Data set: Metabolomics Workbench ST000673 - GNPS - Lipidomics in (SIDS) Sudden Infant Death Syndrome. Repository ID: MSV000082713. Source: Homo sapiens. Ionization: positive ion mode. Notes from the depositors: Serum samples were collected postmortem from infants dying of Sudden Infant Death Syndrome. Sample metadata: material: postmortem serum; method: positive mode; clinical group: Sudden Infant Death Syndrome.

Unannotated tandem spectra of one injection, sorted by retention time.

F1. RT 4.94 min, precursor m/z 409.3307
      mass norm. int.
=====================
  149.0235        100
  392.2876         90
  150.0269         50
  409.3301         36
  167.0336         17
  280.1577         11
  279.1613          8
  168.0357          6
   71.0873          6
  262.1486          5
  215.1384          5
   57.0729          4
  114.1397          4
  177.0900          4
  392.3590          4
  325.1427          3
  193.1216          3

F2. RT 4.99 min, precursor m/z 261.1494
      mass norm. int.
=====================
   98.9771        100
  140.0035         51
  158.9954         44
   99.9809         33
  159.0298         30
  141.0050         29
  159.9997         25
  160.0415         15
  219.0784         13
   89.0680         11
  261.1508         10
  244.1242          9
  220.0813          9
   95.0880          9
  201.0491          8
   54.9914          7
  201.0591          6
   88.1128          6

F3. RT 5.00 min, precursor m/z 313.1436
      mass norm. int.
=====================
  149.0222        100
   91.0549         71
  313.1470         68
  205.0866         35
  149.0483          7
  271.1256          5
  212.1290          5

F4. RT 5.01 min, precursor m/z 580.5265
      mass norm. int.
=====================
  545.4936        100
  413.3040         73
  580.5272         43
  527.4883         43
  563.5021         24
  563.3716         12
  133.0616         11
  563.5856         10
  429.2973          8
  377.3377          8
  263.2398          8
  509.4656          7
  307.2650          7
  281.2453          6
  245.2247          5
  461.4352          4
  419.4021          4
  123.1126          3

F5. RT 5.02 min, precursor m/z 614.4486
      mass norm. int.
=====================
  614.4509        100
  537.8705         41
  554.9094         16
  429.2282          8
  555.3781          8
  419.8548          6
  478.8686          5
  555.1625          5
  597.3770          4
  597.4031          4
  331.1331          4
  207.1173          3
  554.3344          3
  477.8684          2
  597.4427          2
  555.3501          2
  133.0858          2
  496.1488          2

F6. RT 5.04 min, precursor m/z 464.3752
      mass norm. int.
=====================
  464.3773        100
   74.0980         45
  447.1515          8
  171.1402          6
  417.3155          4
   88.1115          3
  419.3218          2

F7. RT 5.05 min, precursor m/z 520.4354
      mass norm. int.
=====================
  520.4369        100
   88.1133         85
  503.3032          9
  102.1268          6
   88.0811          5
  421.2503          5
  502.3664          4
  414.2641          3
  251.0430          3
  485.4413          3

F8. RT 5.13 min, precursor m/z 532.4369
      mass norm. int.
=====================
  532.4381        100
  100.1124         34
  515.3528         10
  515.4076          5
  329.2185          5
  515.3344          4
  277.2134          3
  497.4345          3
  473.2634          3
  347.2354          2
  403.2392          1
  165.0888          1
   83.0859          1
  363.1602          1
   89.0583          1
  143.0121          1
  433.3143          1
   88.1118          1

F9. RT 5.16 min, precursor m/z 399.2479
      mass norm. int.
=====================
  399.2476        100
  299.1600         36
  199.0701         23
  381.3134         15
  338.9666         12
  256.9635          6
  357.7519          5
  102.1256          4
  101.0973          4
  382.3744          4
  326.2828          3
  180.9767          2
  173.1028          2
  155.0802          2
   57.0722          2
  101.1115          2
  145.1018          1
   59.0608          1

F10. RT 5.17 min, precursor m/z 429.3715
      mass norm. int.
=====================
  429.3699        100
  165.0890         79
  383.3409          9
  205.1224          7
   59.0626          3
  137.0949          3

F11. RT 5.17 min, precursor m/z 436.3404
      mass norm. int.
=====================
  149.0241        100
  436.3381         90
  419.3155         71
  275.1681         31
  391.2958         30
  391.2811         26
  391.2595         14
  406.2278          8
  167.0340          5
  278.1707          4
  113.1318          4

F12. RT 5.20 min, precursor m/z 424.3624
      mass norm. int.
=====================
  424.3672        100
  239.1478         79
  407.3410         37
  133.0872         19
  325.2869         15
   89.0628          7
  407.3952          6
  407.1804          5
  177.1151          4

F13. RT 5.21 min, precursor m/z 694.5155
      mass norm. int.
=====================
  694.5178        100
  579.5374         19
  492.4764          9
  664.9836          8
  474.4693          6
  654.4182          4
  280.2656          2
  628.3917          2
  665.4818          1
  448.7805          1
  346.0227          1
  624.4131          1
  493.4727          1
  475.4773          1
  628.4131          1
  602.9779          1
  474.4459          1
  286.9444          1

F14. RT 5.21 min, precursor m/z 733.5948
      mass norm. int.
=====================
  675.5450        100
  184.0730         23
  733.5929         21

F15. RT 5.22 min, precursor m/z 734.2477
      mass norm. int.
=====================
  616.1764        100
  676.5461         34
  674.2302         20
  734.2496          9
  184.0736          8
  675.5436          4

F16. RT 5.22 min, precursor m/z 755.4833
      mass norm. int.
=====================
  755.4872        100
  697.5265         49
  638.4564         17
  514.4609          8
  337.2777          4
  737.5225          4
  698.5352          3
  262.0606          3
  339.2942          3
  705.4722          3
  184.0736          2
  264.0407          2

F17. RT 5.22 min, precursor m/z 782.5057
      mass norm. int.
=====================
  782.5033        100
  697.5236         81
  638.4496         31
  184.0735         27
  564.3452         15
  219.1759         11
  764.5379          7
  723.4769          6
  514.4659          5
  695.5057          5
  617.4023          5
  720.5046          4
  346.1789          4
  720.5374          4
  217.1559          4
  721.4700          4
  617.4252          3
  544.3373          3

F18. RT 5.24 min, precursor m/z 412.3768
      mass norm. int.
=====================
  412.3827        100
  297.2753         12
  395.3876         10
  156.1377          7
  100.1132          7
  325.2976          5
   88.1145          4
   83.0921          2
  325.2297          2
  109.1047          2
  395.3615          1
  325.2780          1
   85.0635          1
  174.1463          1
   95.0889          1
  377.3694          1
  359.3538          1
   57.0748          1

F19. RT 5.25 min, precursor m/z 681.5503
      mass norm. int.
=====================
  681.5507        100
  622.4780         24
  498.4866         11
  621.3061          1
  468.4655          1
  492.4803          1
  474.4677          1
  664.4540          1

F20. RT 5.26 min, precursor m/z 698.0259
      mass norm. int.
=====================
  639.4539        100
  638.4518         63
  515.4640         58
  514.4600         46
  698.0264         13
  638.1591         11

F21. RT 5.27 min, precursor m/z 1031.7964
      mass norm. int.
=====================
  694.5130        100
  697.5369         91
  697.5142         69
  786.0494         43
  697.5568         29
  698.5219         29
  918.6586         27
  713.5097         23
  675.5443         23
  639.4620         17
  633.5154         17
  514.4699         10
  639.4424          6
  104.1085          4

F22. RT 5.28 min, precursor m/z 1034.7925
      mass norm. int.
=====================
  697.5228        100
 1034.7903         41
  644.3380         15
  638.4567         15
  698.5269         13
  643.3197          7
  514.4526          6
  698.5438          3

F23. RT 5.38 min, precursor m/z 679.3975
      mass norm. int.
=====================
  184.0737        100
  185.0767         20
  619.1835          7
   59.0634          4
  618.1848          3

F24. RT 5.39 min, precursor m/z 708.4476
      mass norm. int.
=====================
  649.5003        100
  525.5089         66
   88.1136         41
  621.3537         27
  691.4907         11
  494.4937         10
  593.5129         10
  524.4883          9
  648.4857          7
  678.5091          6
  495.5036          5
  691.3745          5
  648.1594          4
  621.3197          4
  501.4780          4
  184.0749          4
  519.4909          4
  501.5122          3

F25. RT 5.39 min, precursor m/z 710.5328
      mass norm. int.
=====================
  697.5279        100
  710.5226         65
  638.4489         41
  664.4702         33
  540.4764         27
  514.4637         15
  698.5190         11
  651.5272          9
  693.4899          4
  637.3137          4
  527.4607          4
  651.4570          3
  569.4628          3
   88.1133          3

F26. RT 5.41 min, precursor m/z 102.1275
      mass norm. int.
=====================
  102.1294        100
   60.0484         68
   60.0845         17
   58.0683         14
   74.0994          7
   72.0825          2

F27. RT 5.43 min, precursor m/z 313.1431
      mass norm. int.
=====================
  149.0225        100
   91.0555         73
  205.0871         36
  121.0300          8
  231.0947          3
  102.0900          3

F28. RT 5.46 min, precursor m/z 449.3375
      mass norm. int.
=====================
   59.0632        100
  431.3811         78
  165.0896         12
  429.3702          6
  432.3497          5
  419.2398          5
  362.2598          4
  149.0261          3

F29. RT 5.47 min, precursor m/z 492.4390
      mass norm. int.
=====================
  102.1289        100
  429.3747         61
  475.2880         58
  363.1715         42
  419.2316         34
  475.3098         28
  307.1115         23
  429.3549         16
  101.1132         16
  165.0880         13
  418.3733         10
  251.0451          9
  391.2865          8
  100.1127          8
  401.3567          6
  149.0218          6
  101.0757          6
  166.0928          5

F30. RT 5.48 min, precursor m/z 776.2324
      mass norm. int.
=====================
  776.2304        100
  371.0993         35
  355.0698         32
  429.0883         17
  445.1179         17
  281.0509         14
  741.1933         12
  341.0161         11
  503.1076         11
  223.0607          6
  297.0819          5
  519.1367          5
  267.0018          4
  617.1832          3
  415.0352          2
  593.4554          2
  389.1113          2
  184.0719          2

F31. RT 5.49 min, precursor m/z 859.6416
      mass norm. int.
=====================
  413.2664        100
  469.3651         18
  799.5190          3

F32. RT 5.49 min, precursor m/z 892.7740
      mass norm. int.
=====================
  615.5254        100
  614.5212         32
  875.5538         27
  613.5167         19
  429.3744         15
  892.7684         10
  165.0912          9
  446.3985          4

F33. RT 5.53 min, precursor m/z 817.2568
      mass norm. int.
=====================
  817.2596        100
  219.1725         21
  800.5322         12
   59.0650          7
  179.1073          6
  688.3900          6
  564.3464          5
  470.2388          4
  757.4625          3
  744.4458          3
  614.1906          3
  526.2988          3
  217.1635          3
  184.0755          2
  800.4952          2
  744.4841          2
  198.9753          1
  759.5732          1

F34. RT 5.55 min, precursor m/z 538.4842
      mass norm. int.
=====================
  538.4833        100
  479.8639         11
  361.8446          4
  478.8753          4
  304.9042          4
  245.8986          3
   88.1104          3
  419.8477          3
  376.8401          2
  436.8451          2
   85.0279          2
  420.8639          2
  451.3893          2
  503.4714          2
  360.8568          1
  503.4841          1
  451.3670          1
  305.9141          1

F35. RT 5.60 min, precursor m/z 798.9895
      mass norm. int.
=====================
  391.2841        100
  711.5344         56
  184.0739         41
  614.5087         35
  340.2932         35
  149.0248         23
  460.2391         10
  185.0745          6

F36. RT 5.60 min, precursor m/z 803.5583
      mass norm. int.
=====================
  803.5578        100
  219.1745        100
  220.1779         86
  786.5336         41
  221.1812         29
  730.4705          6
  203.1438          3

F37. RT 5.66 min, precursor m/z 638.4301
      mass norm. int.
=====================
  621.3107        100
  638.4321         42
  509.1858         21
  565.2501         15
   88.1131          8
  453.1203          4
  335.1782          3

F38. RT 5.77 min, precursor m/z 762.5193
      mass norm. int.
=====================
  762.5198        100
  577.5178         52
  621.4863         39
  184.0726          7

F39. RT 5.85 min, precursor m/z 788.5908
      mass norm. int.
=====================
  603.5349        100
  730.5390         88
  647.5040         45
  184.0737         21

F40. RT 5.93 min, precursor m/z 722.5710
      mass norm. int.
=====================
  520.5070        100
  693.0078         73
  502.5026         54
  682.4517         32
  184.0739         19
  280.2642         18
  502.4788         15
  521.5109         15
  503.4997         14
  693.5193         12
  462.7986         11
  664.5220          9
  652.4258          9
  683.4500          9
  631.0257          8
  720.7386          7

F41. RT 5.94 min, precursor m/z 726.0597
      mass norm. int.
=====================
  667.4884        100
  666.4835         64
  543.4962         54
  542.4929         50
  726.0574          7

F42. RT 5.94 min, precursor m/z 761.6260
      mass norm. int.
=====================
  703.5751        100
  184.0733         25
  761.6249         21

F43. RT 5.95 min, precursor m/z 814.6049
      mass norm. int.
=====================
  756.5544        100
  629.5412         86
  184.0718         17
  628.5405         16
  627.5354         11
  631.4722          5
  342.3066          4
  806.5621          4

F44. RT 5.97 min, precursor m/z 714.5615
      mass norm. int.
=====================
  703.5733        100
  573.4868         43
  184.0728         36
  666.4810         35
  714.5554         25
  542.4926         21
  704.5755         18
  667.4791          5
  543.4938          3
  599.5009          3

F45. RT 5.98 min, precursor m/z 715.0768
      mass norm. int.
=====================
  704.5757        100
  703.5729         96
  184.0726         63
  666.4802         38
  667.4860         30
  542.4936         22
  574.4922         18
  543.4955         16
  705.5747          9
  502.4991          5
  185.0758          4
  573.4880          4

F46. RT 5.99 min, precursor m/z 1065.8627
      mass norm. int.
=====================
  703.5720        100
  725.5567         71
  184.0731         16
  704.5783         14
  666.4836         13
  726.5623         10
  542.4926          5

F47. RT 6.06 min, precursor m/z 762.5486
      mass norm. int.
=====================
  762.5441        100
  704.5779         20
  621.4861         19
  184.0729         10
  577.5184          7
  726.5566          2
  725.5556          2
  502.3265          2
  703.5736          2
  703.4785          2
  719.4577          2
  185.0744          2
  599.5039          2
  579.4871          1
  573.4866          1
  621.9276          1
  430.3740          1
  622.4312          1

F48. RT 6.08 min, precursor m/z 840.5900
      mass norm. int.
=====================
  782.5698        100
  184.0735         11

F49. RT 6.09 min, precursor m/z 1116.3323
      mass norm. int.
=====================
 1116.3279        100
  725.5574         69
  726.5590         13
  804.5394         13
  751.5720         12
  666.4792         10
  805.5643          4
 1085.3252          4
  542.4901          4
  728.5259          4
  752.5733          3
  703.5843          2

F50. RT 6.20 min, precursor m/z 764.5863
      mass norm. int.
=====================
  579.5348        100
  623.5045         62
  706.5378          7

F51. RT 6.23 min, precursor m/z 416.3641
      mass norm. int.
=====================
  416.3658        100
  399.2536         19
  399.3379         16
  151.0749         16
  150.0688         10
   88.1147          4
  191.1007          3
  386.2480          3
  191.1105          3
  152.0808          2
  399.2268          2
  177.0914          2
  119.0885          2
  399.3709          1
  333.1968          1
  314.1718          1
  299.1722          1
  293.1722          1

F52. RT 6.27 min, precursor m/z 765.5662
      mass norm. int.
=====================
  624.5056        100
  623.5039         12
  580.5382         11

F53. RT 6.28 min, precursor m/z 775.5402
      mass norm. int.
=====================
  717.5883        100
  775.5363         31
  184.0738         22

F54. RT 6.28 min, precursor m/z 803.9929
      mass norm. int.
=====================
  783.5708        100
  782.5717         68
  784.5811         46
  184.0730         39
  745.4788         33
  621.4847         30
  185.0748          5

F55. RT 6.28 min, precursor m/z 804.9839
      mass norm. int.
=====================
  621.4799        100
  745.4793         88
  184.0723         64
  782.5736         43
  746.4854         39
  717.5723         32
  717.5959         29
  783.5940         24
  622.4871         23
  784.5703         20
  783.5479         14
  760.4395         14
  746.4532         14
  185.0770         10
  623.4995          8
  785.5885          7
  780.5460          7
  599.5066          7

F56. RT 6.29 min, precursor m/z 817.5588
      mass norm. int.
=====================
  806.5629        100
  184.0726         35
  807.5664         20
  769.4736         20
  645.4855         15
  759.5661         14
  717.5912          6
  808.5709          6
  632.5643          4
  811.6094          3
  804.5433          3
  646.4734          3
  770.4868          3

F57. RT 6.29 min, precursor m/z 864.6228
      mass norm. int.
=====================
  806.5681        100
  864.6210         21
  184.0732         11

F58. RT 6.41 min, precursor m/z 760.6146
      mass norm. int.
=====================
  184.0729        100
  185.0759         58
  186.0777         32
  758.1400          9
  125.0003          7

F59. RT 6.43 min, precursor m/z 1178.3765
      mass norm. int.
=====================
  758.5720        100
  782.5702         99
  806.5732         27
  759.5741         13
  783.5714         13
  184.0722         10
  807.5788          5
  808.5843          4

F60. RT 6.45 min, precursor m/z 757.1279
      mass norm. int.
=====================
  184.0731        100
  754.5463         20
  185.0717         15
  733.5675         13
  575.4925         12
  502.3305          6
  755.5474          5
  711.4282          5
  575.5300          4
  732.5650          4
  712.4468          4
  455.1768          4

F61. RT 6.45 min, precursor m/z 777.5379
      mass norm. int.
=====================
  777.5440        100
  502.3284         12
  478.3307          9
  649.4205          6
  758.5703          4
  575.5064          4
  184.0735          4
  737.4417          3
  759.5826          2
  637.4290          2
  605.5451          1
  775.0692          1
  664.2649          1
  490.2932          1
  772.5137          1
  649.9265          1
  419.2557          1
  576.5064          1

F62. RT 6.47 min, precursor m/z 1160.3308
      mass norm. int.
=====================
  780.5505        100
 1160.3413         94
  758.5687         60
  804.5482         38
  782.5672         35
  781.5493         35
  721.4639         13
  184.0728          9
  759.5742          6
  722.4825          5
  597.4800          4

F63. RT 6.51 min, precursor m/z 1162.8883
      mass norm. int.
=====================
  758.5679        100
  759.5715         50
  784.5829         37
  808.5835         32
  782.5666         30
  783.5706         17
  785.5876         17
  809.5840         16
  780.5533         14
  781.5551         14
  184.0729         13
  807.5671         10
  760.5770          9
  806.5653          6

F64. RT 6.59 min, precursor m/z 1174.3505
      mass norm. int.
=====================
 1174.3557        100
  806.5718         93
  784.5849         87
  758.5677         44
  780.5535         41
  184.0721         13
  785.5914         12
  782.5782         12
  759.5746         12
  807.5615         11
  781.5564         10
  808.5873          8
  747.4955          6
  804.5612          6
  807.5906          6
  805.5555          6
  746.5652          6
  783.5734          6

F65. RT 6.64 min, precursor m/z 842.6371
      mass norm. int.
=====================
  784.5846        100
  842.6360         22
  184.0733         11

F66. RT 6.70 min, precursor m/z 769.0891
      mass norm. int.
=====================
  184.0728        100
  753.5874         83
  731.6037         49
  185.0742         20
  694.5129         20
  628.5332         17
  627.5326         13
  747.4881         11
  570.5160         10
  186.0742          8
  623.4928          8
  601.5107          5
  754.6047          5
  758.5705          3

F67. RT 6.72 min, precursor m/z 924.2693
      mass norm. int.
=====================
  924.2632        100
  355.0707         21
  371.1022         21
  429.0875         19
  445.1156         14
  889.2351         12
  341.0179          6
  281.0512          5
  266.9966          2
  223.0631          2
  503.1166          2
  519.1390          2
  297.0838          2
  207.0288          2
  415.0316          1
  808.6026          1
  221.0810          1
  463.1236          1

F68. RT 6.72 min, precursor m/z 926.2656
      mass norm. int.
=====================
  926.2688        100
  355.0698         11
  371.0983         11
  431.0834          9
  357.0679          9
  891.2478          8
  429.0936          7
  372.1027          6
  447.1232          6
  445.1193          5
  891.2130          5
  430.0866          5
  373.0962          4
  446.1148          4
  341.0168          3
  356.0644          3
  281.0456          3
  343.0093          3

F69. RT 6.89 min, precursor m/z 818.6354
      mass norm. int.
=====================
  760.5828        100
  184.0732         25

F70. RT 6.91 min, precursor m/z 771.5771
      mass norm. int.
=====================
  760.5850        100
  184.0734         88
  723.4944         14
  185.0766         13
  761.5897         12
  599.5022         10
  577.5199          3

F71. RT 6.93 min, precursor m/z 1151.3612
      mass norm. int.
=====================
  782.5667        100
  760.5844         74
 1151.3583         35
  761.5910         11
  184.0740          7
  723.4913          7
  783.5875          4
  783.5579          4

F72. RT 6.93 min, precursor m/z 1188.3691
      mass norm. int.
=====================
 1188.3649        100
  782.5655         88
  760.5826         70
  856.5857         63
  834.6019         42
  783.5667         19
  833.5768         11
  184.0731         10
  761.5961          9
  786.5920          9
  723.5029          8
  795.6010          7
  784.5641          7
  857.5811          6
  832.5917          6
  797.4982          6
  835.6077          5
  756.5412          4

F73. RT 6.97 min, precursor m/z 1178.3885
      mass norm. int.
=====================
  810.5988        100
  760.5862         89
  786.5999         82
 1178.3738         32
  811.6043         21
  184.0735         20
  761.5822         19
  787.6094         16
  762.5885          9
  783.5687          7
  834.5936          7
  784.5762          7
  835.5980          6
  809.5817          6
  836.6105          5
  812.6088          5
  735.5667          4
  833.5810          4

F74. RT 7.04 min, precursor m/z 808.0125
      mass norm. int.
=====================
  787.6022        100
  786.6002         69
  788.6085         49
  184.0740         41
  749.5093         17
  625.5202         12
  185.0776          5
